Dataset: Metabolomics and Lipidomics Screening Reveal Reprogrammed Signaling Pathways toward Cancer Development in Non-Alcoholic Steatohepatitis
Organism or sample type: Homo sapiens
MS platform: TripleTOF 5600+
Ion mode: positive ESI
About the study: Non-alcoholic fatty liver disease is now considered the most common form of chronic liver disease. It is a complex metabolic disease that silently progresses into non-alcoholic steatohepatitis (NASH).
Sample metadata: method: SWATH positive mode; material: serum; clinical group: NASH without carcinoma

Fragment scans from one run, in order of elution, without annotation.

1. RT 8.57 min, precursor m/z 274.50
m/z: 104.107 121.028 133.089 149.023 150.026 205.087 221.019 258.110 260.188
Abund: 0.09 0.05 0.03 1.00 0.13 0.11 0.04 0.18 0.05

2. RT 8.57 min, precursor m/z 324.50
m/z: 59.052 112.894 133.084 145.078 159.073 177.111 197.927 283.178 285.141 301.145 303.111 305.157 307.118 311.142 311.186 314.177 317.117 321.137
Abund: 0.36 0.72 0.33 0.34 0.39 0.36 0.48 0.42 0.45 1.00 0.34 0.50 0.92 0.33 0.34 0.46 0.63 0.42

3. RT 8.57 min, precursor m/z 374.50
m/z: 133.083 149.022 199.924 203.050 338.193 341.090 351.926 355.070 355.229 356.071 357.056 361.134 363.167 363.220 365.149 369.215 371.097 371.228
Abund: 0.37 0.78 0.28 0.32 0.44 0.27 0.30 0.69 1.00 0.34 0.26 0.53 0.30 0.29 0.75 0.57 0.44 0.38

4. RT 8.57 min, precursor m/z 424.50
m/z: 257.084 271.063 272.067 273.068 405.171 409.188
Abund: 0.09 1.00 0.21 0.03 0.04 0.03

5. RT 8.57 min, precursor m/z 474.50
m/z: 147.068 221.086 271.061 293.043 295.104 341.021 342.023 429.091 443.298 445.125 446.124 447.114 451.193 453.212 465.182 467.206 469.082 471.077
Abund: 0.35 0.28 0.27 0.29 0.31 1.00 0.39 0.60 0.30 0.89 0.36 0.44 0.27 0.27 0.41 0.29 0.56 0.29

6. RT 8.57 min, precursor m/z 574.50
m/z: 112.897 147.064 222.083 320.720 493.035 547.334 551.196 555.276 557.287 558.808 559.259 560.298 562.313 564.199 564.365 565.310 567.255 569.242
Abund: 0.25 0.36 0.33 0.28 0.27 0.31 0.33 0.68 0.45 0.33 0.49 0.25 0.54 0.37 1.00 0.33 0.41 0.37

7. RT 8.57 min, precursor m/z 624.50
m/z: 221.084 281.052 355.069 356.072 357.065 561.252 562.263 591.363 604.343 608.385 609.393 610.178 610.391 611.182 612.180 613.180 617.231 622.375
Abund: 0.20 0.13 0.58 0.28 0.29 0.11 0.10 0.19 0.19 0.67 0.19 1.00 0.12 0.62 0.40 0.31 0.18 0.19

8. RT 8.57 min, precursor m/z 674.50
m/z: 132.100 230.073 247.127 361.170 429.086 430.155 432.206 543.233 561.250 562.251 577.251 649.306 653.342 657.286 661.297 669.304 670.318 671.317
Abund: 0.17 0.14 0.19 0.46 0.17 0.17 0.54 0.21 1.00 0.25 0.22 0.18 0.21 0.14 0.14 0.50 0.15 0.14

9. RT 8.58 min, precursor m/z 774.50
m/z: 706.365 735.394 749.369 751.273 751.376 756.266 758.234 759.245 759.381 760.261 761.217 761.353 762.747 767.386 767.766 768.367 770.369 770.855
Abund: 0.34 0.32 0.39 0.37 0.34 0.36 0.69 0.80 1.00 0.57 0.31 0.33 0.30 0.36 0.56 0.42 0.66 0.29

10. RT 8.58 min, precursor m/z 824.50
m/z: 112.894 355.073 714.369 717.340 804.370 805.362 806.955 813.386 814.416 815.946 816.079 816.412 816.949 817.844 818.209 819.386 820.401 821.413
Abund: 0.61 0.66 0.80 0.67 0.77 0.85 0.64 0.67 0.64 0.64 0.78 0.71 0.78 0.85 0.64 0.96 0.64 1.00

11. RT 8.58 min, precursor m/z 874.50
m/z: 843.382 843.906 850.957 853.411 853.865 854.435 854.843 855.991 856.400 861.387 861.460 862.372 862.861 863.413 864.414 865.451 868.836 870.403
Abund: 0.62 0.60 0.67 0.76 0.65 0.60 0.67 0.51 0.46 0.51 0.49 0.98 0.58 1.00 0.95 0.82 0.84 0.91

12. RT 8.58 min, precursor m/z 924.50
m/z: 900.990 902.473 903.706 904.459 905.447 906.476 906.934 907.438 907.932 908.456 908.962 909.449 916.489 918.429 920.956 921.471 921.961 922.441
Abund: 0.17 0.20 0.17 0.21 0.23 0.20 0.74 1.00 0.50 0.53 0.19 0.26 0.26 0.28 0.21 0.20 0.26 0.17

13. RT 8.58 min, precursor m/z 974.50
m/z: 951.484 952.478 953.509 955.891 957.408 960.311 962.486 962.987 963.478 963.977 964.480 965.636 966.477 968.396 969.432 971.020 972.511 974.487
Abund: 0.36 0.46 0.32 0.35 0.21 0.21 0.19 0.31 1.00 0.96 0.55 0.21 0.21 0.23 0.22 0.19 0.30 0.22

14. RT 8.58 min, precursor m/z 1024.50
m/z: 1002.971 1005.462 1005.801 1006.482 1006.974 1009.190 1009.504 1011.322 1013.122 1014.473 1016.205 1018.979 1019.489 1020.508 1021.781 1022.021 1022.282 1022.531
Abund: 0.51 0.42 0.37 0.64 0.37 0.35 0.38 0.41 0.56 0.52 0.38 0.52 0.72 0.57 1.00 0.63 0.52 0.72

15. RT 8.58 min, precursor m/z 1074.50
m/z: 1052.485 1053.013 1054.559 1055.469 1058.486 1059.469 1060.450 1061.952 1062.191 1062.493 1062.571 1064.499 1065.515 1069.020 1071.421 1071.527 1071.863 1072.028
Abund: 0.31 0.27 0.28 0.23 0.26 1.00 0.48 0.26 0.32 0.24 0.31 0.33 0.35 0.42 0.38 0.30 0.23 0.23

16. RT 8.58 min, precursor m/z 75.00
m/z: 53.001 53.039 58.064 59.050 60.047 60.078 61.034 69.044 70.063 72.081
Abund: 0.08 0.04 0.03 1.00 0.15 0.03 0.10 0.17 0.04 0.03

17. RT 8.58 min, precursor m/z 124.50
m/z: 56.049 58.064 59.050 59.073 60.046 65.038 70.064 72.081 73.065 77.039 86.098 109.012 116.070 118.087 119.087 120.087 121.029 122.094
Abund: 0.04 0.49 0.11 0.15 0.04 0.07 0.10 0.05 0.07 0.05 0.04 0.05 0.06 1.00 0.09 0.05 0.04 0.05

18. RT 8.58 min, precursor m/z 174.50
m/z: 59.050 65.040 70.067 77.040 84.081 84.961 89.062 91.055 107.055 118.089 128.067 135.044 143.120 149.026 155.107 157.088 162.116 163.046
Abund: 0.40 0.42 0.62 0.42 0.52 0.49 0.44 0.43 0.40 0.40 0.49 0.79 0.39 0.99 0.64 0.62 1.00 0.41

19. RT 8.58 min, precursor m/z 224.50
m/z: 77.038 91.053 93.071 129.069 130.065 131.068 149.024 155.077 159.065 165.058 173.082 177.055 203.054 205.159 206.162 217.106 220.184 222.115
Abund: 0.16 0.28 0.39 0.15 1.00 0.15 0.70 0.18 0.28 0.43 0.17 0.21 0.45 0.65 0.15 0.28 0.40 0.24

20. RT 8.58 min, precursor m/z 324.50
m/z: 59.055 89.060 96.951 98.981 111.117 112.894 114.892 133.086 197.929 283.181 289.282 297.154 301.141 307.116 308.128 313.116 317.150 318.121
Abund: 0.52 0.40 0.34 0.37 0.43 0.38 0.38 0.47 0.40 0.32 0.32 0.32 0.90 1.00 0.31 0.37 0.63 0.29

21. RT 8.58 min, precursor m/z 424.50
m/z: 257.082 271.064 272.067 409.175 413.247
Abund: 0.10 1.00 0.31 0.03 0.04

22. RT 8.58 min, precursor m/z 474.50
m/z: 147.065 221.084 293.045 341.022 369.121 429.089 443.284 445.117 446.120 447.121 451.197 453.218 460.282 462.141 465.170 467.202 469.074 471.070
Abund: 0.26 0.27 0.32 0.72 0.33 0.54 0.42 1.00 0.66 0.40 0.54 0.31 0.29 0.27 0.34 0.31 0.51 0.46

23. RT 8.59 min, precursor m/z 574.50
m/z: 112.894 131.078 177.095 223.093 271.054 330.999 477.215 551.230 552.221 553.261 555.262 557.250 562.313 564.365 566.407 568.265 569.282 571.263
Abund: 0.48 0.40 0.49 0.62 0.34 0.38 0.30 0.73 0.41 0.65 0.61 0.98 0.53 0.41 0.62 0.33 0.41 1.00

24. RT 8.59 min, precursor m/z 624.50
m/z: 221.085 281.052 355.073 356.077 357.065 561.257 591.368 592.349 604.354 608.387 609.385 610.187 611.190 612.189 613.190 613.338 617.246 618.246
Abund: 0.18 0.18 0.75 0.20 0.27 0.24 0.31 0.20 0.20 0.97 0.28 1.00 0.58 0.45 0.16 0.27 0.27 0.26

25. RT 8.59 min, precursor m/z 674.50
m/z: 132.104 230.080 247.130 343.162 361.177 412.152 429.094 432.212 433.218 541.246 559.242 561.255 562.256 577.253 648.808 653.337 669.313 670.309
Abund: 0.18 0.14 0.19 0.13 0.35 0.20 0.14 0.50 0.15 0.12 0.13 1.00 0.27 0.21 0.12 0.15 0.34 0.12

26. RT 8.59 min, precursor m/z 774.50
m/z: 735.368 751.281 751.783 756.270 757.762 758.216 759.256 759.382 759.763 759.863 760.235 761.246 762.234 763.328 767.755 769.356 769.711 770.871
Abund: 0.47 0.52 0.47 0.49 0.47 0.82 1.00 1.00 0.70 0.52 0.72 0.47 0.62 0.54 0.46 0.42 0.59 0.56

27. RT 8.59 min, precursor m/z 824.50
m/z: 432.210 561.256 671.293 717.346 792.371 802.316 803.345 806.382 809.774 811.114 811.348 811.856 812.850 813.920 815.889 820.202 821.411 822.428
Abund: 0.37 1.00 0.35 0.30 0.57 0.36 0.52 0.30 0.41 0.30 0.69 0.41 0.37 0.53 0.31 0.36 0.99 0.54

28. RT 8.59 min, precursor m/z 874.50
m/z: 821.405 842.886 843.393 843.900 844.398 853.450 853.877 854.380 854.882 858.077 861.868 862.367 862.871 863.389 864.881 870.121 870.925 871.546
Abund: 0.28 0.85 0.65 0.42 0.29 0.29 0.97 0.78 0.35 0.29 1.00 0.70 0.47 0.71 0.41 0.34 0.54 0.27

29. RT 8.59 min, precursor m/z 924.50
m/z: 902.469 906.456 906.931 907.431 907.930 908.435 908.959 909.445 909.977 912.943 913.468 913.800 916.021 917.911 918.447 918.930 920.936 921.454
Abund: 0.29 0.17 0.76 1.00 0.37 0.38 0.22 0.26 0.14 0.13 0.18 0.21 0.13 0.16 0.17 0.14 0.15 0.15

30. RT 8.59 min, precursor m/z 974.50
m/z: 951.464 953.482 957.421 957.917 959.496 961.486 962.449 963.050 963.474 963.978 964.478 964.981 965.386 966.428 967.455 969.434 970.953 971.466
Abund: 0.71 0.23 0.41 0.22 0.24 0.21 0.41 0.23 1.00 0.98 0.65 0.38 0.21 0.27 0.28 0.31 0.21 0.23

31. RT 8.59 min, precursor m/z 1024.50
m/z: 906.375 1001.928 1002.965 1003.468 1003.977 1005.479 1010.133 1010.434 1011.497 1011.775 1012.478 1014.458 1014.973 1015.468 1019.456 1021.517 1022.025 1022.263
Abund: 0.59 0.59 0.88 0.59 0.51 0.74 0.48 0.64 0.48 0.62 0.90 0.72 0.65 0.68 1.00 0.57 0.78 0.63

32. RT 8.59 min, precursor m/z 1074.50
m/z: 1051.524 1054.022 1054.307 1058.291 1059.446 1060.476 1061.151 1061.500 1062.012 1062.235 1062.548 1063.517 1063.992 1064.549 1064.701 1068.898 1072.025 1074.497
Abund: 0.23 0.43 0.27 0.23 1.00 0.37 0.27 0.40 0.28 0.34 0.24 0.36 0.27 0.38 0.22 0.24 0.33 0.23

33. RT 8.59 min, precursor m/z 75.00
m/z: 51.022 53.003 58.067 59.052 60.045 61.035 65.039 69.045 70.068 72.042 72.081
Abund: 0.03 0.09 0.04 1.00 0.06 0.20 0.03 0.34 0.04 0.04 0.08

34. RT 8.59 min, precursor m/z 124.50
m/z: 55.055 58.066 59.050 59.073 60.080 65.039 70.066 71.059 72.082 77.039 95.065 104.107 109.070 116.067 118.088 119.092 121.034 122.094
Abund: 0.05 0.68 0.15 0.26 0.04 0.12 0.04 0.04 0.05 0.07 0.04 0.06 0.04 0.04 1.00 0.10 0.06 0.07

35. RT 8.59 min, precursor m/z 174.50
m/z: 84.960 105.072 130.092 132.086 133.069 135.045 135.104 143.122 149.025 149.119 155.110 157.094 158.100 159.067 162.113 163.042 170.097 172.122
Abund: 0.33 0.28 0.37 0.24 0.33 0.69 0.29 0.30 1.00 0.25 0.29 0.54 0.35 0.22 0.78 0.34 0.41 0.39

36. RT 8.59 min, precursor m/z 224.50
m/z: 77.038 91.054 93.070 111.120 129.066 130.064 131.067 149.024 159.065 165.057 173.076 177.057 203.052 205.158 217.109 219.176 220.181 222.116
Abund: 0.20 0.25 0.21 0.19 0.18 0.91 0.20 1.00 0.36 0.39 0.27 0.27 0.50 0.72 0.30 0.22 0.35 0.28

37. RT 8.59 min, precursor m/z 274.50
m/z: 57.070 104.106 121.027 124.999 149.022 150.027 205.086 258.109
Abund: 0.03 0.09 0.04 0.04 1.00 0.11 0.06 0.13

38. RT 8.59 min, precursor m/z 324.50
m/z: 112.896 133.089 188.072 197.927 199.170 251.148 267.169 283.182 293.152 301.143 304.150 305.158 307.117 311.200 314.178 315.131 317.114 317.154
Abund: 0.45 0.40 0.42 0.66 0.63 0.40 0.50 0.54 0.48 1.00 0.40 0.36 0.78 0.36 0.47 0.36 0.75 0.36

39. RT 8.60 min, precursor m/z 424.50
m/z: 257.080 271.062 272.066 409.198
Abund: 0.08 1.00 0.25 0.03

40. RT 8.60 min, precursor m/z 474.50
m/z: 341.018 369.120 429.088 430.086 443.283 445.119 447.111 451.193 452.205 453.203 457.264 459.173 460.281 462.153 465.264 467.218 469.076 471.068
Abund: 0.57 0.29 0.56 0.23 0.41 1.00 0.27 0.42 0.26 0.29 0.29 0.28 0.35 0.24 0.23 0.24 0.40 0.34

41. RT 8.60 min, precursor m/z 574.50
m/z: 523.014 547.344 550.331 551.311 552.223 553.272 555.280 556.209 557.255 559.248 562.248 562.314 564.355 567.271 568.307 569.266 570.314 571.263
Abund: 0.36 0.36 0.30 0.40 0.43 0.34 0.45 0.27 0.34 0.31 0.28 0.26 0.79 0.25 0.28 0.65 0.25 1.00

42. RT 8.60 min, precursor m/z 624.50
m/z: 177.056 221.086 355.070 356.076 357.071 441.208 561.260 591.364 608.384 609.396 610.187 611.190 612.190 613.206 613.344 617.237 618.245 620.298
Abund: 0.18 0.16 0.52 0.39 0.19 0.15 0.22 0.34 0.58 0.20 1.00 0.72 0.38 0.26 0.20 0.52 0.19 0.18

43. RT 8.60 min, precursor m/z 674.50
m/z: 132.104 343.164 361.174 412.148 429.089 430.151 432.208 543.243 561.252 562.262 577.254 652.414 653.341 657.281 659.794 668.306 669.302 670.779
Abund: 0.16 0.17 0.32 0.18 0.16 0.17 0.43 0.16 1.00 0.25 0.26 0.27 0.20 0.16 0.19 0.23 0.66 0.15

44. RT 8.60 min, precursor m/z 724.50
m/z: 361.173 432.205 561.253 562.260 674.328 699.331 699.829 700.332 700.841 710.319 710.822 711.319 713.335 714.346 718.304 718.808 719.318 721.314
Abund: 0.22 0.28 0.59 0.21 0.27 1.00 0.69 0.50 0.25 0.70 0.49 0.31 0.87 0.25 0.78 0.50 0.24 0.28

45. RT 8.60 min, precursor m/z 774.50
m/z: 432.209 561.248 674.337 727.316 751.783 757.876 758.223 759.241 759.378 760.230 761.223 762.297 763.297 764.320 766.724 767.245 767.750 770.253
Abund: 0.35 1.00 0.36 0.35 0.38 0.31 0.55 0.78 0.55 0.63 0.33 0.31 0.60 0.39 0.33 0.35 0.33 0.34

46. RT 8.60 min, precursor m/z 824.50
m/z: 361.172 432.210 561.249 674.341 792.353 792.873 793.367 803.364 803.846 804.353 811.346 811.839 812.350 815.340 819.388 821.408 822.332 822.817
Abund: 0.42 0.41 1.00 0.32 0.89 0.59 0.48 0.82 0.38 0.31 0.66 0.54 0.34 0.32 0.41 0.77 0.55 0.40

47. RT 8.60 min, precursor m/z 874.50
m/z: 432.205 821.389 842.886 843.398 843.894 846.353 851.398 853.873 854.388 854.875 861.867 862.359 862.871 863.396 864.882 865.365 870.408 872.856
Abund: 0.29 0.30 0.87 0.85 0.46 0.19 0.19 1.00 0.72 0.29 0.60 0.69 0.36 0.38 0.32 0.25 0.23 0.40

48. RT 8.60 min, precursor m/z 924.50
m/z: 900.465 901.468 903.198 905.434 906.467 906.936 907.436 907.944 908.461 909.498 910.506 912.035 918.424 918.940 920.951 921.215 921.418 922.433
Abund: 0.17 0.19 0.15 0.14 0.16 0.58 1.00 0.24 0.60 0.16 0.14 0.16 0.31 0.16 0.15 0.29 0.31 0.26

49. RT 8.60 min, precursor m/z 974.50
m/z: 951.473 952.480 953.224 953.497 957.399 957.911 960.472 963.464 963.981 964.465 964.975 965.499 966.445 966.856 967.476 968.215 968.415 968.871
Abund: 0.77 0.50 0.25 0.20 0.22 0.19 0.34 1.00 0.82 0.68 0.30 0.45 0.71 0.29 0.35 0.22 0.21 0.19

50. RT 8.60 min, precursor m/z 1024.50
m/z: 1001.922 1003.465 1003.966 1004.476 1004.806 1005.472 1006.489 1007.896 1011.472 1012.460 1014.729 1015.468 1019.485 1020.472 1022.007 1022.279 1022.513 1024.509
Abund: 0.77 0.56 0.57 1.00 0.51 0.46 0.51 0.51 0.77 0.51 0.49 0.64 0.53 0.59 0.60 0.55 0.55 0.53

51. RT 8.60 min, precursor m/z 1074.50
m/z: 1047.619 1053.526 1053.835 1054.026 1054.197 1054.481 1056.113 1057.519 1059.465 1060.465 1061.516 1062.540 1063.048 1063.546 1064.061 1065.061 1066.770 1072.257
Abund: 0.29 0.46 0.27 0.29 0.34 0.27 0.28 0.29 1.00 0.59 0.29 0.78 0.77 0.51 0.52 0.49 0.27 0.31

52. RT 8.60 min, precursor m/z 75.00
m/z: 53.003 53.041 55.057 59.051 60.055 61.038 69.045 70.065 72.080
Abund: 0.12 0.03 0.05 1.00 0.07 0.19 0.17 0.03 0.07

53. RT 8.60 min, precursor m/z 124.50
m/z: 58.066 59.050 59.074 60.081 65.041 69.071 70.067 72.081 73.067 77.040 79.055 84.959 85.081 91.055 114.092 118.087 121.031 122.095
Abund: 0.71 0.23 0.14 0.06 0.10 0.11 0.11 0.07 0.06 0.05 0.05 0.06 0.05 0.08 0.06 1.00 0.06 0.05

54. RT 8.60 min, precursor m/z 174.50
m/z: 70.066 84.080 84.961 95.086 103.047 105.071 118.081 130.085 133.067 135.044 136.046 143.077 143.116 149.022 150.028 157.096 162.113 163.041
Abund: 0.26 0.53 0.32 0.26 0.26 0.28 0.27 0.40 0.27 0.82 0.27 0.27 0.42 0.90 0.31 0.37 1.00 0.42

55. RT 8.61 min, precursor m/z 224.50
m/z: 77.038 91.053 93.069 119.050 120.081 130.064 145.100 149.022 159.065 165.052 177.129 203.054 205.159 211.143 217.105 219.176 220.179 222.108
Abund: 0.22 0.26 0.31 0.21 0.39 1.00 0.38 0.95 0.33 0.50 0.30 0.47 0.61 0.23 0.25 0.25 0.28 0.29

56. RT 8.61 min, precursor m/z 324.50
m/z: 59.059 112.897 159.116 174.999 197.929 203.054 269.103 292.150 301.147 307.118 311.189 315.145 316.156 316.198 317.127 319.143 321.131 321.906
Abund: 0.34 0.33 0.36 0.38 0.66 0.35 0.38 0.44 1.00 0.47 0.32 0.41 0.34 0.36 0.75 0.60 0.86 0.33

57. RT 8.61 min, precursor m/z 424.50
m/z: 257.080 271.061 272.063 273.059 407.169 409.180 413.241 416.282
Abund: 0.10 1.00 0.18 0.05 0.04 0.03 0.05 0.04

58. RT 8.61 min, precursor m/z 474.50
m/z: 207.031 221.080 295.104 341.018 342.018 371.117 429.090 430.078 443.283 445.118 446.123 447.119 451.200 453.214 457.267 459.168 465.162 469.080
Abund: 0.30 0.53 0.25 1.00 0.36 0.28 0.47 0.28 0.35 0.76 0.36 0.45 0.34 0.40 0.41 0.39 0.27 0.45

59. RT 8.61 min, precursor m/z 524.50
m/z: 147.063 221.085 281.050 282.051 283.043 341.012 415.039 432.211 497.274 503.103 503.310 504.111 505.109 507.025 510.240 513.229 519.143 520.134
Abund: 0.23 0.26 1.00 0.22 0.19 0.13 0.39 0.11 0.12 0.36 0.14 0.13 0.18 0.30 0.20 0.11 0.42 0.14

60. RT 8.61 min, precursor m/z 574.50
m/z: 133.088 177.060 507.034 529.015 544.991 548.340 550.327 555.279 557.268 561.252 562.305 563.265 564.363 566.436 568.180 569.249 571.258 572.257
Abund: 0.14 0.14 0.26 0.20 0.19 0.18 0.19 0.34 0.24 0.24 0.44 0.16 0.35 0.15 0.14 0.24 1.00 0.33

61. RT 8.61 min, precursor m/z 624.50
m/z: 177.056 221.083 281.054 355.069 356.072 441.194 561.248 591.365 601.338 608.379 609.385 610.184 611.180 612.186 613.193 614.185 617.240 618.234
Abund: 0.20 0.16 0.15 0.55 0.15 0.26 0.15 0.26 0.22 0.83 0.18 1.00 0.58 0.51 0.18 0.17 0.94 0.33

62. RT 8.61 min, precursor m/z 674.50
m/z: 132.103 247.130 301.115 361.176 429.095 432.209 541.229 543.246 559.240 561.251 562.249 577.247 635.386 652.415 653.414 655.200 657.368 669.316
Abund: 0.20 0.24 0.24 0.34 0.22 0.61 0.17 0.18 0.20 1.00 0.33 0.24 0.20 0.65 0.22 0.24 0.23 0.64

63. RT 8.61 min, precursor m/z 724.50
m/z: 361.171 432.204 561.249 674.334 699.324 699.830 700.326 709.033 710.319 710.819 711.320 713.331 714.335 718.307 718.808 719.309 721.306 722.325
Abund: 0.34 0.34 0.76 0.31 0.78 1.00 0.52 0.25 0.97 0.64 0.42 0.99 0.42 1.00 0.73 0.37 0.36 0.26

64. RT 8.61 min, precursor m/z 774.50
m/z: 361.176 430.162 432.213 529.226 561.250 562.262 634.267 674.340 746.306 751.281 756.257 758.219 758.375 760.215 762.349 763.309 764.321 771.375
Abund: 0.34 0.28 0.54 0.24 1.00 0.27 0.40 0.69 0.21 0.21 0.29 0.23 0.24 0.24 0.26 0.75 0.36 0.33

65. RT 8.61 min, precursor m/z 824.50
m/z: 301.112 361.174 432.211 561.252 674.339 792.359 792.865 793.369 801.379 803.355 803.854 804.332 811.339 811.839 814.356 821.407 822.338 822.415
Abund: 0.35 0.26 0.52 1.00 0.42 0.84 0.65 0.39 0.30 0.73 0.49 0.23 0.47 0.47 0.35 0.70 0.27 0.35

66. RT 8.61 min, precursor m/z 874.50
m/z: 561.252 842.883 843.387 843.889 852.904 853.876 854.384 854.885 858.407 861.865 862.361 862.864 863.368 864.379 864.880 865.375 870.918 872.861
Abund: 0.15 0.75 1.00 0.50 0.15 0.49 0.44 0.30 0.14 0.84 1.00 0.29 0.19 0.27 0.30 0.19 0.15 0.38

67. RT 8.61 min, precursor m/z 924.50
m/z: 903.426 906.931 907.434 907.928 908.451 908.950 909.916 911.845 912.456 913.472 915.507 917.942 918.411 919.457 920.935 921.432 921.966 922.988
Abund: 0.32 0.39 1.00 0.34 0.49 0.25 0.20 0.20 0.32 0.23 0.17 0.20 0.25 0.28 0.20 0.35 0.25 0.20

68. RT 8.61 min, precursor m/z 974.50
m/z: 950.433 951.469 952.466 953.491 953.964 954.468 959.974 960.363 960.941 961.638 963.469 963.967 964.477 965.583 966.406 967.381 967.473 970.475
Abund: 0.17 0.64 0.34 0.30 0.19 0.21 0.15 0.15 0.19 0.16 1.00 0.86 0.42 0.16 0.33 0.14 0.18 0.28

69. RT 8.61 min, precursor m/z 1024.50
m/z: 1000.945 1001.434 1002.964 1003.971 1006.223 1006.479 1007.077 1010.795 1011.464 1011.751 1011.976 1014.483 1015.855 1017.204 1018.993 1019.471 1021.753 1022.267
Abund: 0.60 0.63 0.69 0.71 0.67 0.67 0.60 0.52 1.00 0.69 0.52 0.96 0.65 0.65 0.63 0.76 0.89 0.85

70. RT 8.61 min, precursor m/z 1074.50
m/z: 1051.484 1053.044 1053.508 1054.507 1059.194 1059.453 1060.455 1061.513 1062.550 1063.039 1063.525 1064.031 1064.280 1064.450 1065.459 1066.462 1069.693 1071.701
Abund: 0.30 0.29 0.58 0.32 0.30 0.72 0.36 0.32 1.00 0.84 0.46 0.45 0.31 0.29 0.28 0.29 0.44 0.32

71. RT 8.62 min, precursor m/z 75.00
m/z: 53.004 53.997 58.069 59.051 60.045 61.037 65.042 69.044 72.083
Abund: 0.14 0.04 0.07 1.00 0.11 0.17 0.03 0.17 0.05

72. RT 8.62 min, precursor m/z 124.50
m/z: 58.066 59.049 59.074 60.044 65.039 70.065 71.057 72.081 77.040 78.040 83.058 84.961 91.055 93.035 104.109 118.087 119.089 121.031
Abund: 0.73 0.14 0.20 0.05 0.11 0.09 0.05 0.12 0.06 0.04 0.05 0.04 0.05 0.03 0.07 1.00 0.06 0.08

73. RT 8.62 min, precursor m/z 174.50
m/z: 70.065 77.038 84.079 103.047 105.067 115.052 117.064 130.076 133.063 135.042 143.116 149.021 150.026 151.079 156.074 162.111 163.038 163.120
Abund: 0.43 0.29 0.44 0.42 0.65 0.69 0.46 0.42 0.43 0.77 0.40 0.82 0.53 0.36 0.46 1.00 0.31 0.44

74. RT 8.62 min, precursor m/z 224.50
m/z: 91.053 93.069 120.079 121.064 129.067 130.063 141.001 149.022 158.023 159.062 165.053 177.125 203.051 205.159 217.107 219.168 220.179 222.108
Abund: 0.18 0.20 0.72 0.19 0.25 0.64 0.18 1.00 0.20 0.27 0.39 0.25 0.72 0.61 0.18 0.28 0.31 0.19
